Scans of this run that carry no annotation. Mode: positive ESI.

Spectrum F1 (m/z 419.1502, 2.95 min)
205.084 / 999 | 217.082 / 689 | 167.069 / 402
265.105 / 400 | 190.060 / 318 | 173.057 / 312
145.064 / 295 | 383.150 / 287 | 235.096 / 276
330.104 / 248 | 331.116 / 222 | 156.058 / 220
206.088 / 214 | 371.147 / 203

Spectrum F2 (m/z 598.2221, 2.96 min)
265.105 / 999 | 205.085 / 707 | 401.158 / 645
266.108 / 496 | 173.057 / 292 | 235.093 / 195
217.086 / 185 | 180.085 / 178 | 145.064 / 165
190.060 / 152 | 247.095 / 149 | 402.175 / 149
167.069 / 146 | 365.136 / 146

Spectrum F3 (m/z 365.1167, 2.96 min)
218.132 / 999 | 236.136 / 742 | 148.048 / 651
203.067 / 575 | 208.035 / 379 | 148.081 / 348
267.268 / 348 | 323.112 / 348 | 335.177 / 348
343.174 / 348 | 177.067 / 333 | 163.073 / 318
195.086 / 318 | 263.111 / 318

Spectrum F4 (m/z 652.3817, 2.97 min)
337.103 / 999 | 309.170 / 253 | 338.106 / 222
307.151 / 183 | 635.387 / 107 | 337.164 / 99
636.401 / 94 | 365.138 / 89 | 353.197 / 86
157.103 / 73 | 467.244 / 70 | 369.225 / 68
473.147 / 68 | 111.051 / 65

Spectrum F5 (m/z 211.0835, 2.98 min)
209.079 / 999 | 177.052 / 790 | 149.058 / 653
191.066 / 373 | 181.087 / 256 | 131.046 / 229
121.062 / 215 | 176.047 / 192 | 146.031 / 182
137.094 / 145 | 145.028 / 141 | 118.040 / 135
105.031 / 121 | 125.985 / 108

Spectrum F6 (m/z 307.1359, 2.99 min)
305.134 / 999 | 291.100 / 805 | 111.045 / 721
140.031 / 721 | 253.082 / 721 | 215.076 / 694
158.993 / 666 | 169.080 / 666 | 152.119 / 638
211.070 / 638 | 273.164 / 638 | 98.977 / 610
202.070 / 610 | 207.130 / 610

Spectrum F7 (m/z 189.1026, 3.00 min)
125.093 / 999 | 171.099 / 503 | 107.083 / 281
97.100 / 212 | 135.080 / 170 | 143.106 / 147
126.103 / 137 | 127.101 / 137 | 179.089 / 91
148.045 / 78 | 119.047 / 75 | 149.096 / 75
149.135 / 75 | 153.087 / 75

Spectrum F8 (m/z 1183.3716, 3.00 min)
603.203 / 999 | 604.205 / 339 | 265.107 / 116
205.084 / 82 | 605.213 / 73 | 419.170 / 70
173.055 / 69 | 598.248 / 61 | 599.245 / 61
217.085 / 55 | 185.038 / 53 | 266.119 / 41
420.176 / 41 | 197.138 / 39

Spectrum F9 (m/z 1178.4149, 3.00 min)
603.204 / 999 | 598.248 / 727 | 265.105 / 716
419.164 / 498 | 205.083 / 467 | 383.148 / 329
190.058 / 245 | 599.251 / 237 | 604.206 / 222
206.085 / 218 | 441.151 / 203 | 217.082 / 199
420.172 / 199 | 401.159 / 195

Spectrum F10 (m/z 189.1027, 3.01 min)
125.095 / 999 | 171.101 / 789 | 107.084 / 238
97.100 / 201 | 126.098 / 159 | 153.091 / 159
143.106 / 103 | 172.104 / 90 | 109.099 / 72
167.975 / 67 | 133.103 / 51 | 95.084 / 45
111.074 / 42 | 159.079 / 42

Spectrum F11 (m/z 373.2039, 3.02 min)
211.168 / 999 | 135.116 / 394 | 193.159 / 350
109.100 / 225 | 133.102 / 180 | 194.163 / 180
175.148 / 130 | 149.133 / 128 | 123.080 / 125
189.110 / 125 | 121.099 / 114 | 185.114 / 114
137.099 / 111 | 171.098 / 108

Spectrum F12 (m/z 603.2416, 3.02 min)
415.160 / 999 | 227.057 / 439 | 245.068 / 394
209.046 / 306 | 263.077 / 221 | 416.163 / 144
261.105 / 98 | 365.135 / 90 | 171.031 / 84
181.046 / 81 | 401.163 / 73 | 417.165 / 72
228.064 / 67 | 211.098 / 65

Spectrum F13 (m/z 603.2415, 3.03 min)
415.161 / 999 | 227.058 / 290 | 416.165 / 231
245.068 / 165 | 263.078 / 163 | 209.047 / 153
433.169 / 120 | 365.135 / 116 | 417.167 / 89
211.091 / 61 | 171.029 / 49 | 191.037 / 48
145.060 / 47 | 217.095 / 47

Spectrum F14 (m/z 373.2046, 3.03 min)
211.167 / 999 | 193.158 / 385 | 185.113 / 167
175.147 / 160 | 209.152 / 132 | 135.115 / 110
171.098 / 101 | 109.100 / 99 | 133.101 / 94
212.170 / 83 | 145.048 / 81 | 189.111 / 81
123.081 / 75 | 211.078 / 68

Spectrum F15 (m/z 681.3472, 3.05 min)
365.134 / 999 | 337.102 / 516 | 366.138 / 417
338.109 / 285 | 367.140 / 86 | 307.147 / 83
143.116 / 82 | 204.135 / 57 | 109.061 / 39
144.121 / 39 | 634.367 / 38 | 129.102 / 35
469.343 / 35 | 563.199 / 35

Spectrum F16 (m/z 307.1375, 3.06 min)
227.103 / 999 | 304.688 / 962 | 290.219 / 888
107.065 / 814 | 135.030 / 814 | 183.102 / 814
181.042 / 777 | 209.051 / 777 | 254.181 / 777
287.108 / 777 | 221.077 / 740 | 237.159 / 740
247.177 / 740 | 253.174 / 740

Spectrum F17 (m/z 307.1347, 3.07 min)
243.133 / 999 | 267.130 / 589 | 233.144 / 491
181.120 / 458 | 289.181 / 458 | 208.098 / 442
241.172 / 426 | 143.027 / 409 | 102.092 / 393
271.101 / 393 | 276.162 / 393 | 291.192 / 393
89.060 / 377 | 109.063 / 377

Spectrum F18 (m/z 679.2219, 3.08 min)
365.134 / 999 | 337.102 / 603 | 366.137 / 316
338.103 / 68 | 367.137 / 62 | 365.189 / 61
629.348 / 55 | 297.122 / 52 | 625.683 / 52
458.961 / 47 | 586.570 / 47 | 275.084 / 43
367.171 / 43 | 386.738 / 43

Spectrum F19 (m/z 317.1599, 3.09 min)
149.059 / 999 | 105.032 / 318 | 107.048 / 229
133.065 / 208 | 150.060 / 178 | 177.089 / 165
108.053 / 80 | 106.037 / 78 | 188.113 / 78
147.081 / 70 | 121.063 / 66 | 187.110 / 63
263.159 / 61 | 149.092 / 58

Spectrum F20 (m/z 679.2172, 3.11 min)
365.133 / 999 | 337.103 / 733 | 366.138 / 260
338.106 / 178 | 163.073 / 109 | 367.140 / 107
164.077 / 69 | 319.116 / 64 | 367.210 / 64
629.355 / 60 | 191.072 / 54 | 411.133 / 54
552.512 / 54 | 133.027 / 52

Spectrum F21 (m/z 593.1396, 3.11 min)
441.115 / 999 | 303.083 / 528 | 139.039 / 298
301.066 / 250 | 147.042 / 234 | 442.118 / 193
365.125 / 137 | 531.274 / 137 | 286.200 / 129
551.624 / 121 | 267.158 / 117 | 289.063 / 113
365.166 / 109 | 170.069 / 105

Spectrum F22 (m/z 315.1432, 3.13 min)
149.058 / 999 | 107.048 / 621 | 133.063 / 610
105.033 / 554 | 150.061 / 126 | 108.051 / 104
192.110 / 104 | 106.033 / 101 | 313.159 / 101
191.106 / 92 | 177.088 / 90 | 139.111 / 81
279.144 / 81 | 286.937 / 81

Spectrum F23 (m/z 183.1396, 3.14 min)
156.137 / 999 | 123.041 / 221 | 181.049 / 138
153.054 / 86 | 155.070 / 83 | 99.040 / 78
109.066 / 75 | 99.079 / 70 | 154.070 / 68
165.111 / 68 | 117.934 / 65 | 121.103 / 65
126.043 / 65 | 141.956 / 65

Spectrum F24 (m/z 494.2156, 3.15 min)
315.156 / 999 | 297.148 / 855 | 107.048 / 819
133.063 / 707 | 149.057 / 274 | 191.103 / 260
298.151 / 245 | 108.052 / 202 | 165.089 / 188
177.090 / 162 | 105.066 / 151 | 316.158 / 144
283.154 / 123 | 279.137 / 108

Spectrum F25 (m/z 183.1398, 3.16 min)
156.138 / 999 | 181.048 / 155 | 153.048 / 113
155.066 / 110 | 119.084 / 104 | 181.080 / 80
97.970 / 77 | 105.038 / 77 | 100.111 / 74
98.969 / 71 | 163.024 / 71 | 145.077 / 68
107.059 / 65 | 164.135 / 62

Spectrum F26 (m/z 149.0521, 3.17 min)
105.032 / 999 | 106.033 / 66 | 125.065 / 56
98.975 / 42 | 107.081 / 42

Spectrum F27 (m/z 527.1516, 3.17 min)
181.048 / 999 | 343.101 / 427 | 185.078 / 201
153.052 / 177 | 182.050 / 120 | 199.058 / 120
154.060 / 89 | 325.090 / 71 | 233.073 / 67
125.057 / 66 | 140.046 / 51 | 155.070 / 48
326.092 / 46 | 139.040 / 45

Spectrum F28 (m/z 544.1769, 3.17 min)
181.048 / 999 | 337.102 / 882 | 343.099 / 482
185.080 / 360 | 149.057 / 342 | 199.059 / 220
153.053 / 208 | 233.076 / 180 | 325.091 / 163
163.074 / 148 | 182.052 / 126 | 343.150 / 123
338.105 / 120 | 163.108 / 108

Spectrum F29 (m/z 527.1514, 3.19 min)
181.047 / 999 | 343.100 / 232 | 185.079 / 166
153.053 / 119 | 325.088 / 119 | 199.058 / 109
182.051 / 62 | 140.045 / 62 | 154.060 / 52
125.059 / 51 | 186.082 / 36 | 326.095 / 31
171.061 / 29 | 344.105 / 26

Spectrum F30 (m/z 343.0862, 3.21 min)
163.074 / 999 | 181.048 / 290 | 105.031 / 260
164.077 / 129 | 325.083 / 117 | 326.094 / 61
295.051 / 55 | 106.035 / 54 | 165.087 / 52
341.157 / 52 | 150.093 / 41 | 285.030 / 41
170.116 / 37 | 200.060 / 37

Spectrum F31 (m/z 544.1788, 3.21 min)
337.102 / 999 | 181.048 / 430 | 343.100 / 191
153.055 / 173 | 182.050 / 160 | 233.076 / 138
338.105 / 113 | 149.058 / 105 | 344.108 / 90
365.133 / 86 | 185.081 / 80 | 337.201 / 78
160.994 / 76 | 163.075 / 58

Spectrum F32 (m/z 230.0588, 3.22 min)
149.058 / 999 | 211.094 / 515 | 105.032 / 314
150.060 / 216 | 212.099 / 133 | 106.035 / 58
95.968 / 48 | 192.077 / 48 | 187.958 / 46
213.158 / 46 | 228.080 / 43 | 137.094 / 41
209.060 / 41 | 159.075 / 39

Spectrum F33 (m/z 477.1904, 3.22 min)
297.148 / 999 | 279.135 / 819 | 298.148 / 331
237.089 / 222 | 211.071 / 177 | 315.156 / 163
267.151 / 152 | 195.078 / 140 | 223.073 / 132
197.060 / 126 | 219.078 / 126 | 280.140 / 123
212.075 / 115 | 199.073 / 112

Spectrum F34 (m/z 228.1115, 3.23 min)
149.058 / 999 | 105.032 / 317 | 150.060 / 118
123.044 / 54 | 109.103 / 50 | 198.091 / 48
195.059 / 46 | 111.118 / 43 | 175.107 / 43
182.127 / 43 | 123.085 / 42 | 153.118 / 42
166.105 / 40 | 181.963 / 40

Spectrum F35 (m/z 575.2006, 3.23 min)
365.134 / 999 | 366.138 / 394 | 233.077 / 155
337.102 / 128 | 261.101 / 81 | 133.085 / 76
338.107 / 74 | 211.973 / 67 | 367.211 / 67
139.126 / 65 | 207.136 / 65 | 367.137 / 65
532.131 / 65 | 338.198 / 60

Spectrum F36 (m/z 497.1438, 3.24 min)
151.038 / 999 | 185.079 / 653 | 313.089 / 515
295.077 / 382 | 297.148 / 332 | 169.048 / 297
279.137 / 187 | 153.051 / 178 | 125.058 / 154
184.069 / 133 | 152.042 / 130 | 337.108 / 130
211.062 / 119 | 298.151 / 114

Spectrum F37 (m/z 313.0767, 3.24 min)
149.058 / 999 | 105.032 / 293 | 295.088 / 129
261.186 / 119 | 279.200 / 112 | 311.252 / 108
210.102 / 105 | 151.039 / 94 | 245.050 / 94
159.038 / 91 | 160.083 / 91 | 272.026 / 87
283.098 / 87 | 125.094 / 84

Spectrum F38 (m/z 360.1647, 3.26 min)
163.073 / 999 | 105.032 / 414 | 164.076 / 158
145.101 / 55 | 323.148 / 39 | 354.132 / 34
215.177 / 33 | 298.199 / 33 | 345.147 / 32
151.042 / 31 | 230.122 / 29 | 295.131 / 29
317.140 / 29 | 106.032 / 28

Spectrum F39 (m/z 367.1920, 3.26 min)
365.135 / 999 | 365.194 / 77 | 251.124 / 57
309.169 / 53 | 331.191 / 44 | 349.205 / 29
155.107 / 28 | 245.090 / 26 | 143.092 / 25
211.045 / 24 | 152.974 / 23 | 219.074 / 23
289.140 / 23 | 167.044 / 23

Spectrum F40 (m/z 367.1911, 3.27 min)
365.135 / 999 | 365.188 / 80 | 251.123 / 73
243.096 / 39 | 365.229 / 36 | 309.161 / 23
349.182 / 21 | 255.101 / 21 | 315.093 / 21
333.254 / 21

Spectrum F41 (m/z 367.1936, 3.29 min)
365.134 / 999 | 365.190 / 126 | 251.123 / 86
309.164 / 73 | 243.100 / 50 | 291.157 / 47
349.198 / 32 | 245.156 / 28 | 331.189 / 27
365.090 / 24 | 204.031 / 24 | 282.094 / 24
307.157 / 24 | 156.093 / 23

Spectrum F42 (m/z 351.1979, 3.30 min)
349.155 / 999 | 309.129 / 462 | 215.090 / 432
178.124 / 403 | 186.090 / 403 | 272.129 / 403
213.086 / 388 | 238.045 / 388 | 197.060 / 373
321.082 / 373 | 127.029 / 358 | 144.004 / 358
192.052 / 358 | 239.120 / 343

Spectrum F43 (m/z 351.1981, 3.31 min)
349.204 / 999 | 349.160 / 973 | 121.063 / 493
293.143 / 481 | 118.075 / 379 | 187.114 / 354
241.150 / 341 | 151.099 / 303 | 171.100 / 303
193.082 / 303 | 251.213 / 303 | 263.120 / 303
269.165 / 303 | 295.144 / 291

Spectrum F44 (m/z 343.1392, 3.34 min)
163.074 / 999 | 105.033 / 310 | 164.076 / 168
341.185 / 58 | 257.143 / 53 | 111.085 / 45
307.196 / 45 | 95.047 / 42 | 105.073 / 42
106.034 / 42 | 230.043 / 42 | 231.145 / 42
177.017 / 38 | 181.087 / 38

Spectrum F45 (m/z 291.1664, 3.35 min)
201.111 / 999 | 273.168 / 233 | 111.043 / 146
129.053 / 136 | 202.114 / 134 | 183.099 / 78
101.058 / 49 | 274.170 / 32 | 130.056 / 22

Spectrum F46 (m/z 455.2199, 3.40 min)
310.152 / 999 | 275.079 / 139 | 229.089 / 118
311.150 / 115 | 201.110 / 94 | 385.121 / 83
453.282 / 78 | 312.127 / 72 | 293.085 / 71
183.077 / 67 | 257.068 / 63 | 312.148 / 55
259.076 / 47 | 403.127 / 44

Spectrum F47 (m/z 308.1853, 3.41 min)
201.110 / 999 | 273.166 / 376 | 129.054 / 145
202.114 / 108 | 274.173 / 77 | 111.042 / 70
291.184 / 69 | 183.100 / 47 | 110.071 / 37
130.055 / 34 | 147.063 / 34 | 101.058 / 31
211.181 / 27 | 274.128 / 27

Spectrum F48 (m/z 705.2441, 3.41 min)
365.134 / 999 | 181.048 / 859 | 343.102 / 523
366.137 / 337 | 343.151 / 306 | 163.074 / 294
182.053 / 228 | 199.057 / 209 | 313.163 / 209
137.057 / 166 | 140.041 / 166 | 327.155 / 166
365.189 / 159 | 295.138 / 151

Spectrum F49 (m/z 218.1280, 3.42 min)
201.111 / 999 | 202.114 / 335 | 129.053 / 320
111.042 / 205 | 183.101 / 107 | 101.059 / 88
105.030 / 57 | 116.999 / 52 | 112.046 / 46
139.115 / 46 | 180.085 / 44 | 113.961 / 39
193.006 / 39 | 177.087 / 38

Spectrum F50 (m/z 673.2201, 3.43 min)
181.048 / 999 | 151.038 / 990 | 313.090 / 796
314.090 / 302 | 163.071 / 287 | 331.153 / 260
343.102 / 248 | 343.151 / 230 | 199.056 / 218
327.157 / 218 | 169.048 / 174 | 369.168 / 170
149.061 / 147 | 137.060 / 138

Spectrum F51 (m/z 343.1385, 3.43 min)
163.074 / 999 | 105.032 / 478 | 164.078 / 159
255.101 / 88 | 106.038 / 77 | 311.184 / 71
291.196 / 66 | 326.171 / 62 | 181.049 / 60
307.187 / 59 | 218.095 / 53 | 159.020 / 51
232.101 / 51 | 243.153 / 51

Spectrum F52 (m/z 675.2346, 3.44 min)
151.037 / 999 | 313.091 / 651 | 169.049 / 210
365.134 / 205 | 327.155 / 139 | 314.092 / 134
163.074 / 118 | 152.041 / 113 | 337.100 / 97
137.058 / 88 | 181.048 / 76 | 295.078 / 67
295.131 / 48 | 345.166 / 48

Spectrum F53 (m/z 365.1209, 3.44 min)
363.211 / 999 | 151.037 / 485 | 346.363 / 428
119.088 / 385 | 122.103 / 385 | 136.087 / 385
197.010 / 371 | 247.111 / 371 | 277.094 / 343
299.195 / 343 | 347.211 / 343 | 116.059 / 328
197.138 / 328 | 281.067 / 328

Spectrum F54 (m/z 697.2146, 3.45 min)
337.104 / 999 | 695.227 / 979 | 152.043 / 842
314.094 / 823 | 279.153 / 803 | 352.223 / 686
353.225 / 568 | 373.897 / 568 | 407.380 / 529
123.077 / 509 | 151.043 / 509 | 518.719 / 509
600.251 / 509 | 165.086 / 490

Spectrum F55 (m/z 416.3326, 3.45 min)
260.183 / 999 | 218.133 / 642 | 201.109 / 607
235.096 / 553 | 300.214 / 535 | 126.130 / 500
159.113 / 464 | 413.230 / 446 | 189.131 / 428
205.117 / 428 | 266.998 / 428 | 128.057 / 410
141.087 / 410 | 145.063 / 410

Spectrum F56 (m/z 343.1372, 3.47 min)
163.074 / 999 | 105.032 / 450 | 164.077 / 202
187.037 / 67 | 181.047 / 64 | 291.197 / 64
106.036 / 59 | 309.113 / 59 | 211.130 / 58
256.067 / 58 | 165.086 / 56 | 155.109 / 49
179.108 / 49 | 299.103 / 43

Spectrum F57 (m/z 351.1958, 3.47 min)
349.196 / 999 | 335.221 / 390 | 221.097 / 329
277.220 / 317 | 120.077 / 292 | 179.142 / 292
193.117 / 292 | 209.118 / 292 | 331.218 / 292
133.103 / 280 | 348.227 / 280 | 242.105 / 268
349.160 / 268 | 127.112 / 256

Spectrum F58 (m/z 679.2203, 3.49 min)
365.135 / 999 | 337.101 / 575 | 366.135 / 350
338.106 / 114 | 365.187 / 106 | 330.180 / 74
335.182 / 74 | 557.438 / 68 | 383.745 / 62
542.917 / 62 | 123.078 / 58 | 337.188 / 58
361.203 / 58 | 434.270 / 58

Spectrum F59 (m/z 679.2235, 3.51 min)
365.134 / 999 | 337.103 / 628 | 366.134 / 343
338.106 / 173 | 335.179 / 101 | 337.187 / 75
525.141 / 58 | 646.391 / 56 | 232.019 / 54
316.202 / 54 | 137.059 / 50 | 239.040 / 50
287.820 / 50 | 301.129 / 50

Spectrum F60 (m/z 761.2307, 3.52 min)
181.048 / 999 | 343.100 / 410 | 401.153 / 378
265.106 / 195 | 199.059 / 145 | 344.101 / 136
171.066 / 122 | 325.086 / 122 | 182.051 / 99
205.084 / 99 | 340.124 / 93 | 402.159 / 90
131.085 / 87 | 173.065 / 87

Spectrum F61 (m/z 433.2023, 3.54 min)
307.168 / 999 | 361.179 / 569 | 107.049 / 386
308.167 / 373 | 131.047 / 261 | 349.178 / 213
362.183 / 201 | 133.062 / 199 | 187.110 / 185
233.078 / 140 | 379.189 / 133 | 317.112 / 123
205.085 / 112 | 157.065 / 107

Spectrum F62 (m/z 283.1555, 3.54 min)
107.048 / 999 | 189.126 / 292 | 147.079 / 198
108.050 / 144 | 133.061 / 124 | 223.089 / 92
243.232 / 92 | 121.062 / 83 | 190.132 / 83
103.073 / 61 | 263.130 / 61 | 237.068 / 59
117.090 / 56 | 137.096 / 56

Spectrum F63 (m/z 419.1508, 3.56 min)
205.084 / 999 | 235.095 / 647 | 217.084 / 508
167.069 / 478 | 265.104 / 306 | 115.052 / 297
173.059 / 277 | 383.150 / 251 | 145.064 / 238
330.109 / 200 | 247.092 / 194 | 203.070 / 163
206.088 / 163 | 156.056 / 150

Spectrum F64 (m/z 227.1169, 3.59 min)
163.109 / 999 | 209.116 / 537 | 135.114 / 447
149.058 / 295 | 181.120 / 295 | 164.115 / 202
182.124 / 202 | 151.110 / 149 | 125.056 / 133
193.119 / 121 | 209.090 / 118 | 209.153 / 118
121.099 / 112 | 105.030 / 102

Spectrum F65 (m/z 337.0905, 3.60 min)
335.179 / 999 | 265.141 / 268 | 151.081 / 250
205.089 / 250 | 163.105 / 231 | 253.142 / 231
257.239 / 231 | 299.052 / 231 | 335.122 / 222
242.173 / 203 | 258.260 / 203 | 282.144 / 203
282.181 / 203 | 283.164 / 203

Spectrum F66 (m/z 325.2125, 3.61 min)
233.163 / 999 | 234.165 / 216 | 285.276 / 152
91.052 / 88 | 92.059 / 41 | 289.183 / 39
286.281 / 34 | 303.287 / 32 | 105.069 / 31
123.076 / 31 | 265.252 / 31 | 235.172 / 27
316.138 / 27 | 267.263 / 26

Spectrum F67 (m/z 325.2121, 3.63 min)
233.163 / 999 | 285.276 / 208 | 323.185 / 168
234.164 / 163 | 235.164 / 126 | 309.202 / 93
153.087 / 86 | 107.085 / 79 | 135.122 / 65
290.111 / 65 | 173.138 / 61 | 292.204 / 58
106.076 / 56 | 109.101 / 56

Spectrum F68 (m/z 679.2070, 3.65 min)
365.134 / 999 | 337.103 / 480 | 366.140 / 228
338.104 / 96 | 367.144 / 81 | 181.046 / 76
243.146 / 75 | 351.208 / 62 | 339.134 / 59
229.133 / 57 | 365.185 / 57 | 335.191 / 53
141.071 / 46 | 143.063 / 46

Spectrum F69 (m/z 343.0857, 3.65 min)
163.073 / 999 | 105.032 / 469 | 164.077 / 167
325.199 / 116 | 106.037 / 88 | 293.216 / 69
309.206 / 65 | 261.150 / 59 | 145.101 / 57
281.153 / 57 | 245.112 / 53 | 282.087 / 51
298.865 / 51 | 252.118 / 49

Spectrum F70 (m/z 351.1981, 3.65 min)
349.197 / 999 | 349.158 / 443 | 349.130 / 217
118.049 / 210 | 145.063 / 201 | 260.216 / 193
281.203 / 193 | 328.164 / 193 | 335.239 / 193
117.001 / 185 | 149.096 / 185 | 151.103 / 185
147.081 / 177 | 149.133 / 177

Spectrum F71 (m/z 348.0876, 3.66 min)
311.221 / 999 | 311.182 / 330 | 121.067 / 287
123.120 / 287 | 257.194 / 287 | 99.046 / 276
180.996 / 276 | 235.128 / 276 | 238.908 / 276
247.082 / 276 | 329.230 / 276 | 127.074 / 266
144.109 / 266 | 136.968 / 255

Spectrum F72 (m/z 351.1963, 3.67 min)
349.196 / 999 | 349.167 / 365 | 317.170 / 356
195.094 / 313 | 257.194 / 278 | 157.086 / 269
225.071 / 261 | 116.076 / 243 | 214.088 / 235
251.090 / 226 | 252.207 / 226 | 159.113 / 217
181.122 / 217 | 191.034 / 217

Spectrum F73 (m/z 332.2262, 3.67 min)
149.058 / 999 | 105.032 / 266 | 150.061 / 148
279.190 / 140 | 297.198 / 93 | 106.035 / 75
149.138 / 63 | 127.051 / 57 | 161.052 / 55
207.135 / 55 | 107.051 / 51 | 110.102 / 51
163.039 / 51 | 315.111 / 51

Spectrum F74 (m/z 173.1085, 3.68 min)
155.106 / 999 | 119.083 / 365 | 109.100 / 327
137.095 / 296 | 95.084 / 201 | 156.109 / 186
96.088 / 114 | 127.110 / 108 | 113.057 / 101
110.103 / 78 | 121.103 / 57 | 134.073 / 51
171.074 / 51 | 171.104 / 51

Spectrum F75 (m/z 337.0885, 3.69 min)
335.182 / 999 | 105.069 / 259 | 131.049 / 259
191.111 / 241 | 277.108 / 232 | 207.009 / 223
205.123 / 214 | 335.139 / 214 | 215.108 / 205
278.798 / 205 | 281.157 / 205 | 321.164 / 205
305.171 / 196 | 200.148 / 187

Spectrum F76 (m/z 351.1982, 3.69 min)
349.198 / 999 | 349.159 / 599 | 105.069 / 425
258.110 / 283 | 263.088 / 233 | 133.087 / 216
163.113 / 216 | 180.898 / 216 | 151.089 / 208
111.087 / 200 | 112.114 / 200 | 181.106 / 200
221.044 / 200 | 293.085 / 200

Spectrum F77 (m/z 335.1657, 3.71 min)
150.064 / 999 | 149.057 / 961 | 106.035 / 547
195.064 / 527 | 109.095 / 490 | 253.104 / 490
289.147 / 490 | 139.068 / 471 | 294.240 / 471
99.081 / 452 | 105.032 / 452 | 254.026 / 452
163.072 / 433 | 164.105 / 433

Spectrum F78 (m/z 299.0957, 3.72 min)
257.244 / 999 | 177.089 / 686 | 258.257 / 585
275.255 / 585 | 141.089 / 414 | 263.160 / 404
265.159 / 394 | 111.083 / 353 | 211.056 / 353
225.083 / 353 | 297.165 / 353 | 279.160 / 343
125.093 / 293 | 265.182 / 272

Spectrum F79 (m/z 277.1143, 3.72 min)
157.047 / 999 | 111.006 / 150 | 149.021 / 147
115.035 / 118 | 168.076 / 93 | 219.095 / 93
153.092 / 89 | 246.131 / 89 | 274.216 / 86
157.008 / 83 | 202.085 / 83 | 105.067 / 80
154.866 / 80 | 195.033 / 80

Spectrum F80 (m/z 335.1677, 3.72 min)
149.057 / 999 | 317.260 / 508 | 151.063 / 442
301.111 / 442 | 303.091 / 442 | 106.038 / 426
129.067 / 426 | 247.066 / 426 | 150.063 / 409
159.078 / 409 | 225.760 / 409 | 99.042 / 393
121.060 / 393 | 155.041 / 393

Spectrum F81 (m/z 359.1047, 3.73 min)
163.074 / 999 | 105.032 / 299 | 164.077 / 103
106.036 / 54 | 299.105 / 48 | 313.201 / 38
286.193 / 36 | 115.046 / 33 | 177.089 / 31
186.119 / 31 | 228.063 / 31 | 237.084 / 31
167.100 / 30 | 293.048 / 30

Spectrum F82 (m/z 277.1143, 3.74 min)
157.048 / 999 | 257.249 / 138 | 115.036 / 112
185.044 / 107 | 139.000 / 105 | 158.050 / 84
129.014 / 73 | 206.106 / 58 | 212.048 / 58
175.115 / 56 | 131.090 / 54 | 132.093 / 52
219.133 / 52 | 117.072 / 49

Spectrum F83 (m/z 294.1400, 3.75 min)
157.048 / 999 | 203.089 / 316 | 209.115 / 195
279.138 / 182 | 213.073 / 157 | 210.121 / 144
115.039 / 139 | 277.125 / 103 | 158.051 / 90
189.067 / 85 | 210.153 / 74 | 259.108 / 72
251.108 / 69 | 189.131 / 67

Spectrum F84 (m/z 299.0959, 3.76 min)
257.247 / 999 | 297.146 / 868 | 177.089 / 719
237.088 / 597 | 213.092 / 560 | 261.122 / 467
211.056 / 420 | 258.244 / 411 | 189.068 / 402
251.109 / 392 | 149.128 / 373 | 223.071 / 373
275.250 / 373 | 145.063 / 364

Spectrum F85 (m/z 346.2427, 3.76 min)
211.168 / 999 | 311.221 / 907 | 275.199 / 532
293.212 / 521 | 312.225 / 280 | 193.156 / 245
164.081 / 208 | 123.078 / 184 | 105.033 / 167
155.104 / 150 | 295.219 / 150 | 163.077 / 143
294.213 / 133 | 106.036 / 126

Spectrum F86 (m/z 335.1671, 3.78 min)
149.058 / 999 | 333.167 / 749 | 151.065 / 593
105.033 / 453 | 321.103 / 453 | 167.072 / 406
272.067 / 406 | 106.034 / 390 | 123.078 / 390
250.111 / 390 | 155.106 / 375 | 265.092 / 375
150.061 / 359 | 161.133 / 359

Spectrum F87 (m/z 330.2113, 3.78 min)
149.058 / 999 | 295.188 / 773 | 209.115 / 474
105.067 / 166 | 296.196 / 166 | 105.033 / 158
277.178 / 158 | 150.061 / 150 | 265.069 / 138
210.121 / 119 | 191.103 / 110 | 107.051 / 82
95.085 / 79 | 299.091 / 79

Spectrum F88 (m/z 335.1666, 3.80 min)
149.058 / 999 | 150.060 / 778 | 105.033 / 601
333.164 / 398 | 229.157 / 336 | 333.124 / 292
164.987 / 256 | 315.195 / 239 | 181.047 / 230
224.064 / 221 | 233.112 / 221 | 237.071 / 221
239.105 / 221 | 247.127 / 221

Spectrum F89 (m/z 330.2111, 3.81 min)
149.059 / 999 | 105.032 / 279 | 179.001 / 113
223.085 / 111 | 106.035 / 100 | 222.103 / 94
240.119 / 89 | 279.196 / 87 | 295.190 / 85
150.063 / 81 | 259.165 / 70 | 217.078 / 68
231.111 / 64 | 275.036 / 62

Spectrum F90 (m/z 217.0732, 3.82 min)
183.106 / 999 | 128.062 / 899 | 215.087 / 833
151.077 / 799 | 201.105 / 733 | 105.032 / 699
179.001 / 699 | 185.109 / 699 | 117.000 / 666
132.081 / 599 | 215.017 / 566

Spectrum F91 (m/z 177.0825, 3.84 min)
105.033 / 999 | 123.042 / 312 | 106.035 / 216
175.145 / 88 | 147.030 / 78 | 147.093 / 45
158.096 / 42 | 124.047 / 36 | 106.054 / 33
129.020 / 33 | 133.101 / 31 | 135.042 / 30
165.043 / 30 | 91.054 / 28

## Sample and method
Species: Homo sapiens
MS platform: maXis
Preparation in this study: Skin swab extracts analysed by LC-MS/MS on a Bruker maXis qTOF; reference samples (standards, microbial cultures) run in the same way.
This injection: material: skin swab
Project: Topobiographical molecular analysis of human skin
